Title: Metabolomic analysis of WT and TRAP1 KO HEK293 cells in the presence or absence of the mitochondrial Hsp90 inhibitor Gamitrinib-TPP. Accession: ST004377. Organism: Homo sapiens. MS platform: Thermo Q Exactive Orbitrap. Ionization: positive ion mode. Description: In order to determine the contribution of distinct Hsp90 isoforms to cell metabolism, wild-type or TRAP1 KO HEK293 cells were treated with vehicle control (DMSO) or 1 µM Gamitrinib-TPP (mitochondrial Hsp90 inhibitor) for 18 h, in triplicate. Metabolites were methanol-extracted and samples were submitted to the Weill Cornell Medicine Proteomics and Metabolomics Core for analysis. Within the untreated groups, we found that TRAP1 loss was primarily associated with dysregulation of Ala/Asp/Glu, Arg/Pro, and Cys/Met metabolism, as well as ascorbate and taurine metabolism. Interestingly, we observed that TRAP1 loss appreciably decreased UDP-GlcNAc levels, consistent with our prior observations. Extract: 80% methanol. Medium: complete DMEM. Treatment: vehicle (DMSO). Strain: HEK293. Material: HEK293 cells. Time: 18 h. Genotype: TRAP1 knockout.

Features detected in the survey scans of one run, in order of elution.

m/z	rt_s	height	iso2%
164.930	500	2.7e4	-
180.978	500	2.7e4	-
146.925	500	2.1e4	-
521.886	500	2.1e4	-
144.927	502	2.1e5	-
160.133	502	3.9e4	-
226.988	502	3.2e4	-
220.971	502	3.2e4	-
265.956	502	3.1e4	-
302.974	502	2.7e4	-
444.894	502	2.5e4	-
278.955	502	2.2e4	-
286.942	502	2.2e4	-
163.933	502	2.0e4	-
190.020	502	1.9e4	-
229.905	502	1.8e4	-
344.892	502	1.8e4	-
403.916	502	1.7e4	-
193.002	502	1.7e4	-
186.912	502	1.6e4	-
268.998	502	1.5e4	-
253.923	502	1.5e4	-
250.892	502	1.5e4	-
262.981	503	1.4e5	-
206.027	503	7.9e4	-
210.957	503	3.6e4	-
329.006	503	3.2e4	-
407.887	503	2.8e4	-
266.006	503	2.7e4	-
278.903	503	2.2e4	-
347.959	503	1.9e4	-
296.918	503	1.9e4	-
205.918	503	1.7e4	-
295.934	503	1.6e4	-
289.917	503	1.5e4	-
205.944	503	1.5e4	-
162.951	503	1.5e4	-
247.004	504	8.2e4	-
189.970	504	8.0e4	-
123.941	504	5.1e4	-
234.918	504	3.8e4	-
304.008	504	3.3e4	-
321.913	504	3.2e4	-
232.937	504	2.5e4	-
250.949	504	2.0e4	-
297.913	504	1.8e4	-
208.133	504	1.5e4	-
148.993	506	1.3e5	-
186.995	506	1.1e5	-
213.931	506	3.7e4	-
229.962	506	3.7e4	-
158.081	506	2.8e4	-
224.979	506	2.4e4	-
271.973	506	1.6e4	-
202.969	506	1.6e4	-
224.128	507	1.0e5	-
225.029	507	5.4e4	-
165.925	507	3.1e4	-
237.979	507	2.0e4	-
323.013	508	1.7e4	-
184.003	508	1.7e4	-
278.029	508	1.7e4	-
279.063	510	7.5e4	-
244.053	510	6.9e4	-
192.944	510	6.5e4	-
247.028	510	6.2e4	-
202.043	510	6.1e4	-
263.085	510	5.6e4	-
320.039	510	5.1e4	-
208.918	510	2.2e4	-
220.009	510	2.1e4	-
319.054	510	1.9e4	-
282.037	510	1.8e4	-
284.045	510	1.7e4	-
287.020	510	1.6e4	-
227.069	510	1.5e4	-
107.967	511	2.4e5	-
187.108	511	1.2e5	-
241.103	511	4.0e4	-
217.118	511	3.4e4	-
301.111	511	2.3e4	-
336.120	511	1.8e4	-
262.091	511	1.8e4	-
216.123	511	1.8e4	-
377.096	511	1.6e4	-
133.982	511	1.6e4	-
299.095	512	5.6e4	-
200.027	512	5.4e4	-
257.081	512	4.7e4	-
242.037	512	3.8e4	-
178.024	512	3.8e4	-
153.066	512	2.7e4	-
353.099	512	2.4e4	-
184.045	512	2.2e4	-
244.079	512	1.9e4	-
258.040	512	1.7e4	-
318.023	512	1.7e4	-
356.074	512	1.5e4	-
123.055	513	2.6e5	-
186.087	513	1.5e5	-
245.012	513	7.3e4	-
185.021	513	4.9e4	-
118.092	513	4.9e4	-
297.079	513	4.3e4	-
277.047	513	4.2e4	-
239.087	513	4.1e4	-
312.122	513	3.7e4	-
343.969	513	3.2e4	-
334.105	513	3.0e4	-
306.081	513	2.8e4	-
119.093	513	2.3e4	-
105.996	513	1.6e4	-
102.066	513	1.5e4	-
374.054	515	4.5e4	-
313.074	515	3.9e4	-
444.102	515	2.5e4	-
284.099	515	2.0e4	-
347.035	515	1.7e4	-
288.203	515	1.6e4	-
258.991	516	2.0e5	-
194.118	516	1.9e5	-
116.064	516	1.5e5	-
219.097	516	9.9e4	-
116.080	516	5.9e4	-
396.036	516	5.3e4	-
198.087	516	4.3e4	-
139.018	516	4.0e4	-
348.084	516	3.3e4	-
175.119	516	3.2e4	-
200.049	516	2.9e4	-
310.107	516	2.6e4	-
109.076	516	2.2e4	-
257.053	516	2.2e4	-
89.107	516	2.1e4	-
261.069	516	2.0e4	-
442.086	516	1.9e4	-
448.103	516	1.7e4	-
261.121	516	1.6e4	-
156.102	517	2.4e5	-
311.059	517	2.2e5	-
241.079	517	1.3e5	-
159.113	517	1.2e5	-
410.015	517	8.5e4	-
327.158	517	8.4e4	-
326.102	517	7.6e4	-
96.081	517	5.0e4	-
400.138	517	4.2e4	-
422.121	517	4.2e4	-
274.965	517	4.1e4	-
384.161	517	3.5e4	-
561.040	517	3.3e4	-
246.108	517	2.4e4	-
334.160	517	2.4e4	-
327.032	517	2.4e4	-
402.154	517	2.0e4	-
131.090	517	1.6e4	-
157.097	518	1.7e5	-
324.086	518	1.3e5	-
462.083	518	1.2e5	-
190.107	518	5.9e4	-
628.090	518	4.8e4	-
214.038	518	3.8e4	-
451.952	518	3.6e4	-
294.093	518	3.1e4	-
263.061	518	2.7e4	-
613.107	518	2.6e4	-
365.063	518	2.2e4	-
194.048	518	2.1e4	-
172.152	518	2.1e4	-
525.079	518	1.9e4	-
372.978	518	1.9e4	-
458.082	518	1.8e4	-
122.060	518	1.7e4	-
342.015	518	1.7e4	-
440.101	520	2.0e5	-
404.140	520	1.4e5	24
289.077	520	1.4e5	-
255.065	520	1.1e5	-
231.134	520	1.0e5	-
250.051	520	9.3e4	-
591.128	520	7.4e4	-
201.061	520	7.3e4	-
154.026	520	7.2e4	-
143.081	520	5.7e4	-
426.122	520	5.0e4	-
382.145	520	4.8e4	-
420.104	520	4.2e4	-
571.129	520	4.1e4	-
338.065	520	3.7e4	-
338.014	520	3.2e4	-
253.116	520	3.2e4	-
346.068	520	3.1e4	-
136.089	520	3.0e4	-
110.060	520	3.0e4	-
425.989	520	2.4e4	-
214.056	520	2.4e4	-
495.959	520	2.2e4	-
396.125	520	2.0e4	-
172.097	520	1.9e4	-
527.166	520	1.8e4	-
152.032	520	1.8e4	-
205.118	520	1.7e4	-
87.055	520	1.7e4	-
147.076	520	1.7e4	-
362.228	520	1.6e4	-
236.073	520	1.6e4	-
476.062	521	2.0e5	-
138.052	521	1.8e5	-
160.097	521	1.4e5	-
454.081	521	8.6e4	-
398.123	521	8.5e4	-
434.084	521	6.2e4	-
373.975	521	6.2e4	-
549.148	521	6.0e4	-
176.008	521	5.6e4	-
569.130	521	5.1e4	-
404.127	521	4.7e4	-
700.172	521	4.5e4	-
492.037	521	4.5e4	-
643.061	521	3.9e4	-
607.090	521	3.8e4	-
146.092	521	3.6e4	-
418.107	521	3.3e4	-
605.090	521	3.3e4	-
310.071	521	2.9e4	-
187.144	521	2.5e4	-
563.127	521	2.4e4	-
772.094	521	2.4e4	-
267.095	521	2.4e4	-
219.019	521	2.2e4	-
414.118	521	2.2e4	-
533.170	521	2.0e4	-
706.188	521	1.8e4	-
133.063	521	1.6e4	-
245.149	521	1.5e4	-
341.012	522	1.6e5	-
627.087	522	1.5e5	-
117.076	522	6.8e4	-
585.108	522	5.3e4	-
621.070	522	4.8e4	-
758.114	522	2.5e4	-
503.018	522	2.1e4	-
327.104	522	2.1e4	-
84.057	522	1.6e4	-
420.122	522	1.5e4	-
80.037	522	1.4e4	-
189.988	523	1.7e5	-
192.074	523	1.1e5	-
116.078	523	6.8e4	-
412.102	523	4.2e4	-
778.111	523	3.5e4	-
171.076	523	3.3e4	-
736.133	523	2.6e4	-
104.107	523	2.6e4	-
417.982	523	2.4e4	-
325.090	523	2.4e4	-
599.087	523	2.2e4	-
319.021	523	1.8e4	-
147.113	523	1.6e4	-
239.106	525	6.1e4	-
319.030	525	4.1e4	-
385.101	525	4.1e4	-
456.065	525	2.3e4	-
308.109	525	2.2e4	-
130.050	526	2.0e5	-
360.048	526	8.5e4	-
152.071	526	5.2e4	-
262.128	526	4.1e4	-
448.063	526	3.9e4	-
253.067	526	3.3e4	-
344.070	526	3.1e4	-
347.020	526	2.8e4	-
171.090	526	2.6e4	-
193.058	526	1.6e4	-
158.092	527	1.0e5	-
203.139	527	9.8e4	-
269.044	527	6.7e4	-
272.150	527	1.5e4	-
280.139	528	1.3e5	-
382.996	528	3.0e4	-
132.077	528	2.9e4	-
261.088	528	2.2e4	-
161.092	528	1.8e4	-
282.119	528	1.5e4	-
401.024	530	2.5e4	-
195.996	531	1.1e5	-
409.020	531	2.4e4	-
249.016	531	2.3e4	-
233.969	531	1.6e4	-
214.006	532	8.0e4	-
231.972	532	5.3e4	-
291.026	532	5.1e4	-
279.978	532	4.5e4	-
332.002	532	2.8e4	-
271.990	532	2.5e4	-
316.025	532	2.2e4	-
275.049	532	1.8e4	-
295.952	532	1.6e4	-
319.970	532	1.5e4	-
312.111	534	1.2e5	-
256.017	534	1.2e5	-
334.093	534	6.7e4	-
211.970	534	3.8e4	-
356.075	534	2.6e4	-
277.998	534	2.2e4	-
227.043	534	1.8e4	-
341.978	534	1.7e4	-
361.981	534	1.5e4	-
246.181	535	5.3e4	-
343.048	535	2.0e4	-
244.932	536	3.4e4	-
211.069	538	1.9e5	-
229.155	538	7.5e4	-
196.097	538	2.3e4	-
278.903	538	2.0e4	-
354.077	538	1.6e4	-
189.087	539	1.4e5	-
206.027	539	7.4e4	-
309.138	539	4.2e4	-
179.994	539	3.2e4	-
323.909	539	1.8e4	-
444.894	539	1.6e4	-
316.080	539	1.6e4	-
247.004	540	8.3e4	-
189.970	540	3.2e4	-
361.041	540	2.3e4	-
296.918	540	2.2e4	-
147.959	540	1.8e4	-
404.913	540	1.6e4	-
216.160	540	1.6e4	-
186.995	541	1.3e5	-
189.123	541	4.9e4	-
180.978	541	4.1e4	-
250.949	541	2.4e4	-
226.012	541	1.9e4	-
226.930	541	1.9e4	-
250.891	541	1.6e4	-
400.887	541	1.5e4	-
182.048	543	9.3e4	-
344.984	543	4.6e4	-
234.918	543	4.2e4	-
152.070	543	3.0e4	-
278.955	543	2.3e4	-
172.060	543	2.1e4	-
202.943	543	2.0e4	-
185.059	543	1.8e4	-
268.998	543	1.8e4	-
211.105	543	1.8e4	-
217.105	543	1.5e4	-
229.980	543	1.5e4	-
199.039	544	1.5e5	-
208.075	544	5.2e4	-
304.008	544	4.9e4	-
301.021	544	4.1e4	-
218.034	544	3.9e4	-
240.065	544	3.8e4	-
249.983	544	3.7e4	-
302.974	544	3.3e4	-
373.321	544	2.5e4	-
252.033	544	2.3e4	-
296.009	544	2.0e4	-
98.975	544	2.0e4	-
383.023	544	1.9e4	-
237.979	544	1.8e4	-
390.348	544	1.8e4	-
309.037	544	1.7e4	-
213.160	544	1.6e4	-
152.107	544	1.5e4	-
320.065	545	5.9e4	-
232.017	545	5.8e4	-
183.975	545	2.6e4	-
263.031	545	2.3e4	-
406.985	545	2.0e4	-
202.969	545	1.9e4	-
377.069	545	1.7e4	-
279.038	546	6.9e4	-
274.027	546	6.2e4	-
263.061	546	5.2e4	-
200.068	546	4.8e4	-
224.088	546	3.2e4	-
285.043	546	3.1e4	-
164.128	546	2.8e4	-
84.057	546	2.5e4	-
281.142	546	2.3e4	-
131.118	546	2.2e4	-
391.986	546	2.0e4	-
148.060	546	1.8e4	-
302.121	548	8.9e4	-
155.118	548	6.4e4	-
158.013	548	3.9e4	-
207.078	548	3.9e4	-
146.110	548	3.7e4	-
277.002	548	3.6e4	-
482.094	548	3.5e4	-
227.069	548	3.3e4	-
297.988	548	3.2e4	-
118.065	548	3.0e4	-
268.010	548	2.6e4	-
223.008	548	2.6e4	-
173.078	548	2.4e4	-
